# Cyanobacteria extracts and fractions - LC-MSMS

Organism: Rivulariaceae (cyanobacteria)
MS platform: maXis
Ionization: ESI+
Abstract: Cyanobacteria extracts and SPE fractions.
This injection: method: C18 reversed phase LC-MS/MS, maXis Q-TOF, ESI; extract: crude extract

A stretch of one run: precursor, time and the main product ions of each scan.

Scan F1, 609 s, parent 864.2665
strong (>30%): 237.0623 299.0495 355.0602 356.0614 359.0195
medium (5-30%): 223.0455 238.0633 281.0369 284.9959 300.0503 341.0079 357.0580 360.0193 371.0922 372.0934 429.0821 430.0833 445.1136

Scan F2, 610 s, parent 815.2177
strong (>30%): 239.0779 299.0489 355.0605
medium (5-30%): 149.0204 167.0323 221.0655 225.0260 266.9839 281.0377 284.9969 300.0494 301.0490 341.0068 344.9652 356.0604 357.0591 359.0181 415.0299

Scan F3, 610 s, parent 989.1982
strong (>30%): 989.1986
weak (<5%): 149.0185 223.0470 225.0282 239.0768 299.0508 355.0570 356.0584 357.0570 359.0209 360.0200 416.0296 418.9979 431.0826 476.9999 490.0458 491.0455 564.0687

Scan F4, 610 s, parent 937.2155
strong (>30%): 373.0653 541.1182 869.2269 870.2288 871.2318 872.2251
medium (5-30%): 299.0386 374.0622 375.0635 447.0855 448.0861 449.0867 467.0983 542.1138 543.1183 617.1375 873.2273 934.1913

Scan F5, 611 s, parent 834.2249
strong (>30%): 223.0457 299.0492 355.0601 356.0605 371.0929
medium (5-30%): 224.0469 225.0269 281.0374 284.9955 297.0692 300.0502 301.0488 357.0590 359.0203 372.0916 373.0819 429.0820 430.0838

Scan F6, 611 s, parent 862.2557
strong (>30%): 237.0625 299.0495 355.0603 356.0609 359.0192 371.0920
medium (5-30%): 223.0464 238.0630 281.0376 284.9959 341.0068 357.0598 360.0193 372.0957 429.0822 430.0832 445.1145 862.2567

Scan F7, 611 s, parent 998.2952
strong (>30%): 355.0607 356.0615 359.0198 371.0924 429.0823
medium (5-30%): 223.0456 281.0376 284.9965 297.0700 299.0493 341.0074 357.0588 360.0198 372.0935 373.0869 430.0844 431.0815 445.1137

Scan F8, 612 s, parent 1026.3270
strong (>30%): 299.0489 355.0612 467.0969 541.1187 542.1208 543.1174 615.1411 1023.2274 1024.2283
medium (5-30%): 239.0772 359.0195 429.0844 468.1002 507.0890 508.0914 544.1230 616.1380 1022.2270

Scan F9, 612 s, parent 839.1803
strong (>30%): 839.1792
medium (5-30%): 223.0452 299.0496 355.0602 356.0615 357.0589
weak (<5%): 224.0462 225.0272 281.0408 284.9953 300.0497 301.0462 358.0551 359.0186 361.0173 371.0938 372.0927 373.0892

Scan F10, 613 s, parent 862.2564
strong (>30%): 237.0623 299.0483 355.0612 371.0935
medium (5-30%): 223.0450 281.0378 284.9949 300.0530 341.0077 356.0601 357.0593 359.0181 372.0921 373.0825 429.0823 430.0862 445.1144 862.2572

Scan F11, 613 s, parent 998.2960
strong (>30%): 299.0497 355.0608 356.0614 359.0200 371.0925 429.0826
medium (5-30%): 223.0457 281.0380 284.9969 341.0073 357.0588 360.0201 372.0938 373.0874 430.0837 431.0817 445.1145 446.1152

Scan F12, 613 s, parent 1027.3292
strong (>30%): 541.1182 542.1208 543.1173
medium (5-30%): 239.0779 299.0492 355.0611 359.0203 429.0836 467.0982 468.0974 507.0921 508.0903 544.1173 615.1368 616.1384 617.1393 1024.2290 1025.2247

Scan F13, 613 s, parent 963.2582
strong (>30%): 221.0660 225.0253 239.0782 281.0376 299.0492 355.0610 359.0198 415.0305 429.0826
medium (5-30%): 149.0199 167.0325 300.0491 341.0081 356.0614 357.0594 360.0193 430.0822 503.1046

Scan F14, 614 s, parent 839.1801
strong (>30%): 839.1810
medium (5-30%): 223.0471 299.0495 300.0515 301.0443 355.0599 357.0574 372.0883
weak (<5%): 225.0400 285.9977 286.9931 356.0576 359.0153 360.0217 371.0937 373.0806 374.0919 431.0833

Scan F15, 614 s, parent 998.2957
strong (>30%): 299.0499 355.0606 356.0615 359.0190 371.0926 429.0829
medium (5-30%): 223.0456 281.0370 284.9959 297.0699 341.0085 357.0595 360.0195 372.0941 373.0854 430.0841 431.0815 445.1142

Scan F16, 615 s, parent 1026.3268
strong (>30%): 299.0498 355.0602 507.0901 541.1196 542.1199 543.1165
medium (5-30%): 225.0244 239.0766 300.0499 356.0614 359.0192 429.0830 430.0816 467.0979 615.1372 616.1409 1023.2244 1024.2238

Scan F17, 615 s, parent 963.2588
strong (>30%): 225.0256 239.0782 281.0372 299.0494 355.0607 359.0193 415.0293 429.0829
medium (5-30%): 149.0199 167.0324 221.0665 300.0506 341.0078 356.0619 357.0582 360.0203 430.0828 503.1028

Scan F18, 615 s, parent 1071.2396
strong (>30%): 507.0918 541.1190 542.1187 543.1168 1003.2514 1004.2531 1005.2506 1006.2485
medium (5-30%): 433.0687 467.0963 468.1007 508.0914 544.1191 581.1128 615.1401 616.1398 617.1378 1007.2542

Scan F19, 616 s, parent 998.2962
strong (>30%): 299.0491 355.0605 356.0610 359.0193 371.0925 429.0827
medium (5-30%): 223.0457 281.0380 284.9959 341.0084 357.0583 360.0201 372.0924 373.0855 430.0830 431.0810 445.1143 446.1146

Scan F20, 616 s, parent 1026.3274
strong (>30%): 299.0482 355.0613 541.1179 542.1185 543.1181 1022.2283 1023.2249 1024.2279
medium (5-30%): 167.0320 239.0783 281.0384 356.0633 359.0208 429.0846 467.0983 507.0907 615.1382 616.1409

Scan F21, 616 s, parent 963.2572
strong (>30%): 149.0193 221.0653 225.0248 239.0773 281.0370 299.0491 355.0618 359.0197 429.0821
medium (5-30%): 167.0326 284.9969 300.0498 341.0074 356.0599 360.0199 415.0276 430.0824 503.1024

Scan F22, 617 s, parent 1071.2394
strong (>30%): 541.1186 542.1196 1003.2512 1004.2518 1005.2520 1006.2495
medium (5-30%): 433.0719 467.0971 468.0976 507.0931 508.0885 543.1158 581.1125 615.1378 616.1375 617.1398 1007.2466 1068.2134

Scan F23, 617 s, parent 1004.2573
strong (>30%): 299.0498 355.0613 356.0608 357.0583 359.0213 371.0922 373.0893 429.0817 430.0829 431.0805 1004.2491
medium (5-30%): 223.0458 300.0490 301.0464 358.0571 360.0194 361.0178 372.0923

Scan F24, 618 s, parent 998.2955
strong (>30%): 299.0495 355.0606 356.0612 359.0187 371.0922 429.0823
medium (5-30%): 223.0463 281.0361 284.9958 341.0079 357.0590 360.0199 372.0923 373.0868 430.0836 431.0804 445.1144 446.1148

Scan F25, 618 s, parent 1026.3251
strong (>30%): 541.1183 1022.2227 1023.2259 1024.2272
medium (5-30%): 149.0208 239.0802 299.0477 355.0620 356.0621 359.0240 400.9789 467.0974 507.0942 508.0940 542.1187 543.1118 615.1398 742.9739

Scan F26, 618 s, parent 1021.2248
strong (>30%): 1021.2254
medium (5-30%): 167.0329 239.0789 281.0367 299.0500 355.0576 467.1045 541.1183 542.1174 615.1360 1019.2263
weak (<5%): 284.9916 300.0502 415.0318 475.0040 503.1043 616.1268 1019.7166

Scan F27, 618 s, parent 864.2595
strong (>30%): 237.0614 299.0495 355.0612 356.0619 359.0194 371.0898 429.0819
medium (5-30%): 167.0321 223.0450 225.0268 238.0633 239.0822 284.9999 341.0088 357.0561 360.0202 373.0861 415.0264

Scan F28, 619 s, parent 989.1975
strong (>30%): 989.2004
medium (5-30%): 355.0629
weak (<5%): 167.0338 239.0781 299.0539 356.0581 374.0818 418.9960 429.0847 564.0726

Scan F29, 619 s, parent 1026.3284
strong (>30%): 149.0203 239.0781 541.1182 542.1227 1022.2291 1023.2280 1024.2223
medium (5-30%): 299.0483 355.0605 359.0218 429.0792 467.0955 543.1214 615.1418 690.1686 728.9293 742.9827 743.9793

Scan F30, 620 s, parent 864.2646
strong (>30%): 237.0617 355.0616 356.0613 359.0218 371.0881
medium (5-30%): 238.0629 239.0758 284.9927 299.0483 301.0463 341.0031 357.0590 372.0907 415.0276 429.0799 430.0865 445.1106 447.1125

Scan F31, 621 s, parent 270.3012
strong (>30%): 186.2002 270.3002
medium (5-30%): 187.2070 226.2356 268.2501
weak (<5%): 102.0963 184.1889 230.1173

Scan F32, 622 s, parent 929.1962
strong (>30%): 929.1968
medium (5-30%): 284.9955 299.0487 355.0610 356.0623 357.0603 359.0237 360.0205 371.0924 372.0934 415.0326 416.0371 429.0790 430.0834 431.0783 447.0739 927.2065
weak (<5%): 446.0807

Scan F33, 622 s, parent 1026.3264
strong (>30%): 239.0783 744.9776 831.0564 1022.2240 1023.2280 1024.2268
medium (5-30%): 149.0195 167.0305 299.0476 355.0629 541.1218 594.9272 608.9835 728.9210 730.9229 742.9798 817.0046 818.0059

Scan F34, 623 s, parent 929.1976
strong (>30%): 929.1954
medium (5-30%): 299.0511 355.0615 356.0618 357.0567 359.0157 360.0213 371.0945 430.0797 447.0772 519.1022
weak (<5%): 181.0477 301.0464 372.0944 373.0946 429.0793 445.0768 521.1005

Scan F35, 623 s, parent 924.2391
strong (>30%): 299.0495 355.0603 371.0939 429.0823
medium (5-30%): 223.0455 237.0643 239.0782 356.0608 357.0582 359.0193 371.0588 372.0938 415.0311 430.0846 445.0814 519.1000 520.1006 593.1215

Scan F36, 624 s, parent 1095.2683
strong (>30%): 1093.2661 1095.2686
weak (<5%): 237.0598 239.0835 355.0594 356.0536 371.0887 374.0845 415.0301 430.0864 955.1270 1092.2627 1093.1321

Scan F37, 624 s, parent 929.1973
strong (>30%): 929.1950
medium (5-30%): 163.0373 167.0312 299.0518 300.0498 301.0470 355.0613 356.0627 357.0618 373.0915 521.0973
weak (<5%): 225.0239 238.0646 359.0199 429.0793 430.0812 447.0766 520.1001

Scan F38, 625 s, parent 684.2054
strong (>30%): 225.0258 239.0788 341.0073 355.0610 359.0199 360.0202 429.0822 430.0832
medium (5-30%): 149.0206 167.0324 221.0660 284.9980 299.0500 342.0058 356.0639 357.0590 361.0185 431.0819

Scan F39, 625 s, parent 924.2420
strong (>30%): 299.0493 355.0608 359.0214 371.0926 519.1002
medium (5-30%): 181.0475 223.0453 237.0613 356.0630 357.0585 371.0551 372.0958 429.0827 430.0833 445.0753 475.0001 520.0986 593.1198

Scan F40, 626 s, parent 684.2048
strong (>30%): 225.0251 239.0782 341.0077 355.0604 359.0194 360.0206 429.0820
medium (5-30%): 149.0191 167.0324 221.0663 281.0371 284.9968 299.0489 342.0071 356.0618 361.0181 430.0834 431.0818

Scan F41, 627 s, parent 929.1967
strong (>30%): 929.1960
medium (5-30%): 238.0635 239.0745 299.0526 301.0468 355.0622 356.0611 357.0586 359.0212 360.0200 361.0189 371.0894 429.0827 431.0869 445.0766 447.1066
weak (<5%): 223.0477 343.0092

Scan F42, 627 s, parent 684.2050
strong (>30%): 225.0249 239.0785 341.0084 355.0605 359.0195 360.0205 429.0823
medium (5-30%): 147.0401 149.0194 167.0325 221.0662 284.9965 299.0493 342.0083 356.0605 361.0179 430.0833 431.0815

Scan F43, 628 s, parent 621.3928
strong (>30%): 142.9122 540.0043 621.3925
medium (5-30%): 290.9125 331.9498 393.9601 415.9591 455.9819 475.9893 477.9856 558.0175 619.4276
weak (<5%): 289.9251 329.9485 352.9323 395.9596 413.9719 457.9796

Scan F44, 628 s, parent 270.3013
strong (>30%): 186.2003 270.3015
medium (5-30%): 83.0530 187.2074 226.2363
weak (<5%): 184.1853 227.2354

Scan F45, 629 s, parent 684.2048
strong (>30%): 225.0254 239.0780 341.0075 355.0599 359.0193 360.0203 429.0829
medium (5-30%): 73.0106 149.0198 167.0322 221.0659 284.9964 299.0490 342.0081 356.0611 361.0179 430.0842 431.0810

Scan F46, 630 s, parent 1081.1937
strong (>30%): 1081.1960
medium (5-30%): 285.0233 921.1224 1079.2415
weak (<5%): 134.9948 149.0177 221.0676 225.0250 239.0795 286.0204 730.9293 922.1323 923.1313 924.1360 925.1152 1017.2834 1018.2546 1033.1636

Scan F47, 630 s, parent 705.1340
strong (>30%): 639.4053 705.1381
medium (5-30%): 142.9131 223.0421 226.9356 299.0503 355.0581 360.0167 495.2578 551.3256 607.3924 608.3959 635.1484 640.4026 641.4226 663.4524 702.5828 703.5522

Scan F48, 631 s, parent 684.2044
strong (>30%): 225.0251 239.0782 341.0080 355.0604 359.0192 360.0204 429.0824
medium (5-30%): 149.0197 167.0319 221.0658 240.0789 284.9963 299.0492 342.0084 356.0607 361.0175 430.0833 431.0815

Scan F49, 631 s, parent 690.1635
strong (>30%): 225.0252 226.0262 239.0782 240.0788 241.0748 343.0075 356.0596 357.0581 359.0197 360.0205 361.0177 362.0193 431.0800 432.0783 621.3907 622.3942 690.1605
medium (5-30%): 149.0199

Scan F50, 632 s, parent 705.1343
strong (>30%): 355.0596 429.0807 639.4028 705.1379
medium (5-30%): 142.9154 223.0427 299.0488 357.0587 359.0245 371.0941 495.2600 551.3302 607.3939 635.4132 637.4013 640.4125 641.3979 663.4559

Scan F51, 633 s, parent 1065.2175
strong (>30%): 1063.2178 1065.2134
medium (5-30%): 929.2354 930.2333 931.2249 1003.2461
weak (<5%): 134.9950 266.9881 301.0420 355.0566 357.0556 417.0287 476.0025 541.1264 925.1388 932.2307 934.2171 1062.2162

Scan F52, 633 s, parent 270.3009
strong (>30%): 270.3008
medium (5-30%): 186.1997 226.2372
weak (<5%): 102.0960 111.0849 133.9520 142.1331 184.1838 187.2050 254.2323

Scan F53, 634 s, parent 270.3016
strong (>30%): 270.3007
medium (5-30%): 186.1997 226.2352
weak (<5%): 184.1750

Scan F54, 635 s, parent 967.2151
strong (>30%): 147.0389 149.0199 167.0311 221.0646 225.0247 239.0787 299.0516 460.9487 594.9394 595.9349 608.9911 609.9874 668.9576 670.9576 683.0079 684.0114 685.0062 771.0777

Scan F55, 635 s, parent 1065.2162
strong (>30%): 1063.2183 1065.2191
medium (5-30%): 929.2230
weak (<5%): 239.0813 299.0461 301.0493 355.0642 357.0618 490.0539 541.1223 930.2379 931.2272 932.2235 933.2275 981.1158 1003.2465 1004.2538 1005.2549

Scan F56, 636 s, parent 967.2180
strong (>30%): 147.0411 149.0201 167.0323 221.0663 239.0781 299.0494 460.9467 534.9701 594.9354 595.9384 596.9321 608.9891 668.9573 670.9556 683.0104 684.0125 685.0079
medium (5-30%): 225.0250

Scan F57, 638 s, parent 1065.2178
strong (>30%): 1063.2198 1065.2131
medium (5-30%): 239.0730 285.0251 299.0496 430.0848 929.2283 930.2311 931.2433 1003.2453
weak (<5%): 341.0071 355.0579 357.0547 541.1263 566.0684 611.0225 926.1492 927.1347

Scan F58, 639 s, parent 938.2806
strong (>30%): 237.0625 355.0604 356.0621 359.0206 371.0925 429.0815
medium (5-30%): 223.0444 238.0631 239.0774 281.0378 284.9958 299.0512 341.0086 357.0607 360.0219 372.0925 430.0828 445.1142

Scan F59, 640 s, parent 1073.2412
strong (>30%): 134.9946 167.0313 239.0763 285.0240 541.1169 742.9752 943.2438 944.2426 982.0997 1005.2582
medium (5-30%): 225.0265 286.0270 542.1212 831.0399 981.0976 983.1083 1003.2459 1004.2458

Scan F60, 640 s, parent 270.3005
strong (>30%): 270.3005
medium (5-30%): 102.0963 184.1829 186.2011 187.2051 226.2359
weak (<5%): 152.1197 227.2348 268.2501

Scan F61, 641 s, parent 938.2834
strong (>30%): 237.0626 299.0494 355.0610 356.0613 359.0202 371.0919 429.0830
medium (5-30%): 223.0458 238.0638 281.0379 284.9972 341.0076 357.0594 360.0201 372.0937 373.0871 430.0832 445.1143

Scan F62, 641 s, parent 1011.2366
strong (>30%): 447.0867 541.1198 943.2473 944.2478 945.2469 946.2434
medium (5-30%): 373.0639 448.0868 449.0839 467.0961 521.1063 522.1085 542.1207 543.1161 615.1379 616.1412 947.2469 948.2405

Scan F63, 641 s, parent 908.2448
strong (>30%): 299.0493 355.0615 356.0613 371.0929
medium (5-30%): 223.0457 281.0386 284.9971 297.0696 300.0505 341.0095 357.0590 359.0196 360.0202 372.0924 373.0866 429.0835 430.0835 445.1151

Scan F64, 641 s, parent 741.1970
strong (>30%): 299.0490 300.0510 359.0190
medium (5-30%): 147.0411 149.0203 167.0325 225.0251 239.0766 281.0357 284.9956 301.0457 341.0066 344.9628 355.0618 356.0583 415.0310 429.0805 739.6075

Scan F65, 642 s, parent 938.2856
strong (>30%): 237.0627 299.0496 355.0605 356.0617 359.0192 371.0927 429.0828
medium (5-30%): 223.0461 238.0639 281.0375 284.9964 341.0084 357.0593 360.0200 372.0933 430.0824 431.0812 445.1150

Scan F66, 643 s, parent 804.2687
strong (>30%): 237.0625
medium (5-30%): 238.0642 239.0604 311.0852
weak (<5%): 181.0474 223.0472 240.0617 255.0758 299.0515 312.0865 313.0861 355.0589 541.1204

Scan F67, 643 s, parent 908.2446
strong (>30%): 299.0496 355.0605 356.0614 359.0198 371.0924
medium (5-30%): 223.0454 281.0363 284.9966 297.0700 300.0502 341.0073 357.0594 372.0937 373.0863 429.0827 430.0833 431.0800 445.1140

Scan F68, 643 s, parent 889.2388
strong (>30%): 225.0254 239.0781 299.0495 341.0076 355.0612 356.0613 359.0201 429.0829
medium (5-30%): 149.0192 167.0328 221.0669 281.0375 284.9959 357.0587 360.0209 361.0193 430.0835 431.0819

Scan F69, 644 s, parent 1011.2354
strong (>30%): 447.0858 541.1185 943.2473 944.2477 945.2455 946.2462
medium (5-30%): 373.0628 448.0867 449.0845 467.0974 521.1083 542.1192 543.1193 615.1378 616.1418 947.2451 948.2391
weak (<5%): 522.1077

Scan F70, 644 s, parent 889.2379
strong (>30%): 239.0781 299.0490 355.0603 356.0615 359.0197 429.0826
medium (5-30%): 149.0195 167.0320 221.0659 225.0246 281.0378 284.9955 300.0507 341.0086 357.0587 360.0209 415.0309 430.0828

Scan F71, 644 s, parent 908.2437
strong (>30%): 299.0495 355.0604 356.0611 359.0192 371.0921
medium (5-30%): 223.0453 281.0368 284.9963 297.0698 300.0491 341.0077 357.0588 360.0195 372.0935 373.0874 429.0823 430.0838 445.1138

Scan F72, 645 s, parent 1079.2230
strong (>30%): 943.2463 944.2476 945.2463 946.2466
medium (5-30%): 947.2452 948.2448
weak (<5%): 447.0846 541.1190 949.2507 1077.2616

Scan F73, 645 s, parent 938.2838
strong (>30%): 237.0625 299.0491 355.0607 356.0613 359.0193 371.0924 429.0823
medium (5-30%): 223.0457 238.0634 281.0371 284.9962 341.0081 357.0586 360.0200 372.0937 430.0831 431.0810 445.1140

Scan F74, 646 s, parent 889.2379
strong (>30%): 225.0254 239.0784 299.0492 355.0606 356.0606 359.0192 429.0827
medium (5-30%): 149.0198 167.0318 221.0658 281.0376 284.9955 341.0080 357.0584 360.0205 361.0177 430.0833 431.0800
